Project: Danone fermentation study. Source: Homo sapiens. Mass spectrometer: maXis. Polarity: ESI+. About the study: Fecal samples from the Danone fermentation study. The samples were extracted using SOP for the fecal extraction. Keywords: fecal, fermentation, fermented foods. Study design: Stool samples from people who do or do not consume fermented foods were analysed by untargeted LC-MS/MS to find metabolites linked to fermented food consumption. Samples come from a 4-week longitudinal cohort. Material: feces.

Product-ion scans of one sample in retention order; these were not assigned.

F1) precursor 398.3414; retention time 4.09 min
>33%:
398.342
8-33%:
245.118	175.039
<8%:
365.159	313.205	299.104	265.190	236.240	205.048	195.153	189.054	151.040	142.950	127.011

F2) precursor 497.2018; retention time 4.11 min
>33%:
261.110	259.094
8-33%:
497.197	260.097
<8%:
477.309	378.163	377.164	262.112	121.065	95.050

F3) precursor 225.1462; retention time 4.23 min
>33%:
225.146
8-33%:
196.999	164.051	160.061	155.097	145.053	143.055	135.084	106.037	105.034	99.961	95.088
<8%:
207.145	125.100

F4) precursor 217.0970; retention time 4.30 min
>33%:
217.099
8-33%:
105.033
<8%:
215.026	206.087	197.010	195.046	194.092	190.968	178.989	173.050	163.053	145.039	136.927	95.052

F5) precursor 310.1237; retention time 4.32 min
>33%:
166.956
8-33%:
310.127	308.190	293.211	254.065	223.018	184.965	118.033	116.016	101.025	100.022	99.079
<8%:
279.086	198.098

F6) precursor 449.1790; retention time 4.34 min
>33%:
449.181
<8%:
447.274	447.223	447.198	432.315	333.097	319.095	300.103	247.152	225.041	209.156	193.118	162.125	127.036

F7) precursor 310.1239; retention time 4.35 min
>33%:
310.128	166.957	116.016	100.020
8-33%:
293.210	291.194	279.080	273.186	254.060	223.016	197.998	118.034	99.078
<8%:
191.142

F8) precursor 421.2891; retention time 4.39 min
>33%:
421.292	419.271	419.236
8-33%:
374.132	368.692	362.246	227.135	220.169	215.026	205.082	201.094	180.991	167.104	149.026

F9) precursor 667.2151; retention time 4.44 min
>33%:
353.099	337.105
8-33%:
354.105	338.106
<8%:
355.103

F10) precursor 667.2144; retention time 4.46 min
>33%:
353.100	337.105
8-33%:
354.102	338.109
<8%:
355.110	83.049

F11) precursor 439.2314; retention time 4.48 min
>33%:
439.228
8-33%:
437.275	437.155	331.098	259.066	251.123	227.060	226.031	203.108	149.060	123.078	123.044	119.087	93.073

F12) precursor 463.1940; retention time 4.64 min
>33%:
463.195
8-33%:
347.106
<8%:
461.298	461.266	461.201	439.139	425.277	417.217	348.114	276.085	219.177	209.156	207.110	149.058

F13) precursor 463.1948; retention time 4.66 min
>33%:
463.195
<8%:
461.288	461.253	461.166	443.274	363.713	358.983	347.111	317.163	300.060	286.031	236.114	163.037	161.133

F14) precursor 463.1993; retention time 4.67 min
>33%:
463.197
<8%:
461.293	443.317	443.255	428.310	394.745	367.188	365.198	247.104	233.077	205.052	149.060	133.113	84.118

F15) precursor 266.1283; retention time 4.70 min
>33%:
238.092	237.062	219.054	210.062	191.034	182.036	163.005	154.002	140.004	89.023
8-33%:
168.037	149.010	135.025	115.008

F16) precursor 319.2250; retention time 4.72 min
>33%:
319.223
<8%:
317.230	317.170	317.132	265.140	261.106	257.188	242.088	235.097	195.027	186.953	185.117	157.055	153.050

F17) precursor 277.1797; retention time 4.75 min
>33%:
277.177
<8%:
267.889	258.174	243.216	224.126	195.898	148.999	141.091	121.104	120.063	112.112	98.105	90.975	79.046

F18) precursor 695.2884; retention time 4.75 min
>33%:
695.293	635.262
8-33%:
693.412	693.267	636.276	515.715	451.268	383.948	381.130	365.132	254.171	253.156	233.087	145.100

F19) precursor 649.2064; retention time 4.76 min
>33%:
337.104
8-33%:
338.110	335.090
<8%:
336.092	335.217

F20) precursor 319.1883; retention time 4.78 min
>33%:
319.186
8-33%:
317.167	300.260	270.929	262.058	257.749	208.104
<8%:
301.142	203.108	151.106	150.060	149.061	99.983	95.087

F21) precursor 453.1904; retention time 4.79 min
>33%:
453.189
8-33%:
451.261	392.177	383.177	349.082	334.095	299.150	296.101	249.142	247.135	230.120	219.048	129.044	97.096

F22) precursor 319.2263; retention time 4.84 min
>33%:
319.223
8-33%:
317.250	248.947	231.108	151.062	150.067	138.130	137.137	105.024	95.087
<8%:
299.192	282.148	167.086	79.054

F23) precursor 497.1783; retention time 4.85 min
>33%:
497.182
8-33%:
261.108
<8%:
490.566	479.520	463.359	353.254	343.264	338.104	277.062	164.083	163.074	145.092	139.115	98.976

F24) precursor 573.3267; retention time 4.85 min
>33%:
337.106	261.110
8-33%:
571.299	556.333	525.190	366.151	365.138	365.104	338.109	329.206	259.093	215.022	125.099	123.080

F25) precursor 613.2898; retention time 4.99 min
>33%:
613.290	611.327
8-33%:
443.188	426.181	425.187	395.357	341.065	337.113	301.103	299.147	263.083	261.115	245.074	149.057

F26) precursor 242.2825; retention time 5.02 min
>33%:
242.286
8-33%:
215.018	207.137
<8%:
216.985	190.962	177.128	165.089	164.077	163.072	151.111	127.076	105.034	86.106	85.099

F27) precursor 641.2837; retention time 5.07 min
>33%:
641.290	337.107	227.126
8-33%:
639.332	471.196	454.188	453.182	337.236	299.156	283.160	245.067	228.136	227.066	189.109

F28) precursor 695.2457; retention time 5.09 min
>33%:
381.132
8-33%:
383.138	382.131	337.104
<8%:
693.448	535.662	365.037	354.192	338.114	335.218	267.118	261.098	182.110	146.039

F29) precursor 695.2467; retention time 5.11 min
>33%:
381.131
8-33%:
382.134	337.103
<8%:
542.290	383.160	373.162	338.108	337.065	335.221	268.829

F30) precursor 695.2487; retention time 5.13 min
>33%:
381.132
8-33%:
382.135	337.104
<8%:
693.447	383.138	379.113	341.189	338.095	337.073	335.221	179.108

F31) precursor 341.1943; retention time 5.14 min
>33%:
341.193	163.075
8-33%:
339.111	105.033
<8%:
339.241	339.153	285.043	279.971	277.106	269.138	208.159	136.042	88.041	83.090

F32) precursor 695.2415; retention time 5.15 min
>33%:
381.131	337.105
8-33%:
693.458	382.135	338.119
<8%:
693.374	663.019	411.229	382.082	318.156	190.118	184.074	163.075	81.072

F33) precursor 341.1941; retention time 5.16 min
>33%:
341.193	163.074
8-33%:
339.105	285.124	105.035
<8%:
339.176	325.265	284.110	219.010	201.140	190.958	169.085	125.129	97.051

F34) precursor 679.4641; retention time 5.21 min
>33%:
679.465	365.137	337.106
8-33%:
366.137	338.106
<8%:
677.446	367.204	365.225	364.126	363.128	340.109	337.056	229.073	182.119

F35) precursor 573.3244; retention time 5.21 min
>33%:
365.137	337.106	261.109
8-33%:
571.361	537.314	385.217	366.129	335.225	262.113	227.126	171.101
<8%:
555.317	299.128	263.120

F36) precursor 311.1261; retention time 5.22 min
>33%:
311.126
8-33%:
309.203	293.205	291.195	277.171	247.211	195.141	149.054	123.079	119.084	109.103	99.081	97.062	95.084

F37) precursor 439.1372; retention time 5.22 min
>33%:
439.137
8-33%:
436.306	433.169	413.026	399.066	299.278	283.137	267.150	234.121	221.123	205.136	179.001	109.100	101.069

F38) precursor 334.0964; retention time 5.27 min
>33%:
149.060
8-33%:
334.097	150.063	105.034
<8%:
215.024	197.013

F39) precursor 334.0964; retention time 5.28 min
>33%:
149.059
8-33%:
334.096	150.063	105.034
<8%:
215.023	197.013	179.002

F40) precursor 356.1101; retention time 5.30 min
>33%:
149.060
8-33%:
356.109	105.034
<8%:
311.081	215.023	197.013	179.002	163.029	150.066

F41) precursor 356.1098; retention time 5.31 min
>33%:
149.060
8-33%:
356.111	197.015	105.033
<8%:
346.072	339.092	337.286	311.081	302.683	217.066	215.024	207.107	206.161	177.111

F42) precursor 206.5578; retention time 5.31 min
>33%:
197.014	105.033
8-33%:
204.061	195.046	191.124	179.003	165.133	165.112	160.991	150.986	148.087	106.038
<8%:
84.036	77.038

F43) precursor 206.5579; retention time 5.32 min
>33%:
105.033
8-33%:
204.050	197.009	195.050	179.003	106.037
<8%:
198.014	196.120	165.113	160.994	148.089	107.084	107.042	81.070

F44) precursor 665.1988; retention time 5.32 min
>33%:
337.104
8-33%:
373.225	355.219	353.080	338.106
<8%:
374.223	354.078	351.109	349.202	337.207	337.054	334.098	229.073	149.058

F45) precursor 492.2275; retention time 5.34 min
>33%:
334.097
8-33%:
475.106	335.098	149.060	105.034
<8%:
476.112	389.091	371.080	336.093	215.022	197.013	179.003

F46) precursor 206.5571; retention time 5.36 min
>33%:
105.034
8-33%:
197.011	196.046	195.048	179.004	165.111	148.085	132.975
<8%:
106.040

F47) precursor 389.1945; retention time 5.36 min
>33%:
389.190
8-33%:
387.221	372.326	294.840	257.144	250.165	233.080	197.010	175.148	167.066	150.066	149.062	125.099	105.033

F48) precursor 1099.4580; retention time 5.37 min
>33%:
1099.458
8-33%:
979.413
<8%:
1041.439	1040.439	1039.432	980.420	919.385	859.357	799.350	619.287	477.250	417.240	416.068	169.100

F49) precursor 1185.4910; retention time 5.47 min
>33%:
1185.494
8-33%:
1125.461
<8%:
1181.549	1126.490	1066.448	1065.456	1006.435	1005.447	946.418	826.375	765.350	503.284	209.134	169.099

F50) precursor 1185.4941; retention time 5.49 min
>33%:
1185.495
8-33%:
1125.477
<8%:
1126.466	1066.484	1065.450	1006.457	1005.421	945.412	945.363	886.382	885.386	825.355	563.296	365.211

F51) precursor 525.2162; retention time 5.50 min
>33%:
410.127	409.122	403.174	369.169	337.104	306.103	305.097	293.205	291.978	267.217	262.111	261.110	222.136	149.056

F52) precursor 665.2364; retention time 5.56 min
>33%:
351.121	337.105
8-33%:
352.121	338.107
<8%:
663.332	353.129

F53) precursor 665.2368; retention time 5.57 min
>33%:
351.120	337.106
8-33%:
352.125	338.109
<8%:
353.126

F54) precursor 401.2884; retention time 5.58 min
>33%:
401.289
<8%:
399.288	399.075	382.278	373.120	346.146	345.153	316.871	306.298	271.076	266.149	259.151	225.110	163.071

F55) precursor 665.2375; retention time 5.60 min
>33%:
351.121	337.104
8-33%:
352.123	338.108
<8%:
663.435	353.124

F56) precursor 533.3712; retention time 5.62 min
>33%:
533.369
8-33%:
531.360
<8%:
531.273	516.283	470.066	353.134	337.098	319.147	307.352	261.110	243.044	219.079	149.060	132.104

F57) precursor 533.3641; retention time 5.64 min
>33%:
533.371	149.061
8-33%:
307.118	193.085
<8%:
531.355	352.150	351.144	309.120	308.116	279.239	249.222	150.061	113.059	106.043

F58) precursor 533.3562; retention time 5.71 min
>33%:
531.375	530.311	307.118	149.061
8-33%:
530.360	513.315	399.258	379.042	337.097	272.165	262.118	215.124	207.131	193.090

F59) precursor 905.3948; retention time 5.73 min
>33%:
905.395
8-33%:
903.494	846.352	845.377	785.345	694.241	605.296	521.195	478.795	429.176	407.208	347.174	287.129	113.060

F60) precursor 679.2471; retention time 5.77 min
>33%:
365.136	337.105
8-33%:
366.138	338.107
<8%:
365.083	339.113	337.199

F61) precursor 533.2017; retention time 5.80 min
>33%:
362.128
8-33%:
503.138	363.131	163.076	105.034
<8%:
504.141	215.023	179.001

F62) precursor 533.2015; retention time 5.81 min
>33%:
362.128
8-33%:
504.141	503.138	363.134	163.074	105.034
<8%:
531.368	364.125	363.097	215.023

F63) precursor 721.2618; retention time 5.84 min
>33%:
379.115	365.137
8-33%:
380.123	366.141	163.074
<8%:
718.449	381.110	367.145	365.074

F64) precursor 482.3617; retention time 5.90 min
>33%:
482.363	184.073	104.107
8-33%:
480.347	124.999
<8%:
480.104	313.274	240.108	185.073	181.029	167.141	166.065	105.110	87.098

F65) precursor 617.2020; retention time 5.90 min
>33%:
617.194
8-33%:
614.293	495.257	493.029	479.074	454.342	365.127	356.197	263.122	203.130	188.108	155.102	138.045	89.061

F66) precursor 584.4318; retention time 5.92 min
>33%:
242.285
8-33%:
581.370	362.129	243.288
<8%:
582.372	503.137	363.130	163.076	105.035

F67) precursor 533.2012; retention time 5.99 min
>33%:
362.128
8-33%:
503.138	399.112	363.132	163.076	105.033
<8%:
521.150	504.142	400.116	381.103	364.125	301.110	215.023	197.014

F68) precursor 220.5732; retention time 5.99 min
>33%:
105.034
8-33%:
215.023	209.065	197.009	179.002	163.076	150.984	106.041
<8%:
218.075	211.044	209.033	202.064	164.081	82.908

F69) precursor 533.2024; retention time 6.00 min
>33%:
362.129
8-33%:
503.139	399.113	363.131	163.076	105.033
<8%:
521.149	504.143	364.124	301.110	215.022	197.012	179.003

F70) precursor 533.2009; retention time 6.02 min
>33%:
362.128
8-33%:
503.139	399.113	363.130	163.075	105.034
<8%:
521.149	504.140	364.128	301.108	215.023	197.013	164.081

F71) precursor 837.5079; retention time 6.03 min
>33%:
837.502	835.531	835.023
8-33%:
89.060
<8%:
835.442	834.488	833.557	826.525	365.134	247.209	221.137	177.109	133.085	87.045

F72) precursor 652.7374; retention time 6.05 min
>33%:
652.733	133.086	89.059
8-33%:
651.086	650.750	451.228	337.108	291.230	247.206	210.117	177.112	166.091	144.078	87.042

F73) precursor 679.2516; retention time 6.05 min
>33%:
365.137	337.106
8-33%:
366.140
<8%:
367.141	339.110	338.104	177.114	133.086	131.071	89.060

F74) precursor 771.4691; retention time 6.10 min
>33%:
771.464	769.487	768.986
8-33%:
133.086
<8%:
768.460	760.971	760.467	291.233	265.165	247.206	243.151	221.137	177.113	89.060

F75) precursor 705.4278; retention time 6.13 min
>33%:
705.424	702.945
8-33%:
703.447	365.136	133.085
<8%:
694.932	694.433	291.232	247.206	243.153	221.138	199.125	177.112	89.060

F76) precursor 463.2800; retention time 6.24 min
>33%:
463.280
8-33%:
461.283	89.059	85.102
<8%:
460.777	460.270	389.221	283.168	199.125	166.092	145.020	133.086	127.150	81.066

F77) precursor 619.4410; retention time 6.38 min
>33%:
619.441
8-33%:
617.423
<8%:
617.179	616.490	613.387	319.222	305.246	221.138	210.122	179.113	165.090	147.125	89.060	85.101

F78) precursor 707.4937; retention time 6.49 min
>33%:
707.494
<8%:
705.547	705.480	704.550	703.550	365.137	89.061

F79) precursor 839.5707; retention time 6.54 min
>33%:
839.571
<8%:
837.622	836.616	835.614	501.264	133.087	89.061

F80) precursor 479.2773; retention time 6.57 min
>33%:
479.277	465.381	349.142	219.006	137.000
8-33%:
423.216	405.205	293.079	283.176	275.066	191.010	133.087
<8%:
200.996	193.064

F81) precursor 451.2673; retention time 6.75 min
>33%:
451.267
<8%:
449.314	449.242	436.329	435.370	395.202	351.203	275.216	267.798	233.152	229.162	177.127	175.146	89.058

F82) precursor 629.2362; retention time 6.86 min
>33%:
629.236
8-33%:
409.127	261.108
<8%:
612.486	611.469	508.201	507.193	410.130	338.108	337.105	262.109	189.017	177.112	133.087

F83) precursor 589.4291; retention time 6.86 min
>33%:
589.428
<8%:
587.392	587.344	586.389	529.371	439.131	409.346	337.106	289.104	255.176	193.055	185.112	149.139	146.075

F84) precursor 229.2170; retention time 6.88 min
>33%:
229.218
8-33%:
149.129
<8%:
209.191	181.154	172.085	158.102	146.134	131.104	123.110	121.093	103.073	97.100	97.066	89.061

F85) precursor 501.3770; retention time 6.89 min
>33%:
501.377	499.375
<8%:
498.380	498.269	497.409	494.288	443.334	416.113	404.230	338.007	128.957	117.055	108.086	102.068

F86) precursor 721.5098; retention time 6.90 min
>33%:
721.507
<8%:
719.503	719.444	718.449	718.114	717.528	717.451	563.315	558.429	415.235	407.186	365.134	337.106	133.089

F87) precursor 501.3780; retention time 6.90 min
>33%:
501.377
8-33%:
499.377
<8%:
499.255	498.293	487.345	440.220	384.259	255.027	214.142	177.110	164.837	142.059	125.094	117.091

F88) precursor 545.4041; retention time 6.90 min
>33%:
545.405
<8%:
543.355	542.333	532.805	370.231	344.215	339.292	337.101	329.244	286.124	242.165	232.130	227.114	173.133

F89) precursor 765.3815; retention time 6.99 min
>33%:
451.267	337.102
8-33%:
763.474	452.269
<8%:
763.432	761.529	453.273	451.343	451.162	357.249	338.102	279.134	213.975	185.101

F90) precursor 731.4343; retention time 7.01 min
>33%:
731.437
8-33%:
729.454	543.318
<8%:
729.403	728.465	727.485	467.338	452.263	365.136	337.111	317.212	261.111	258.277	157.101

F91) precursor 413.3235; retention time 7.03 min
>33%:
413.324
8-33%:
411.362
<8%:
411.475	411.305	411.117	396.390	395.366	395.319	173.129	163.110	161.094	149.061	123.117	121.103
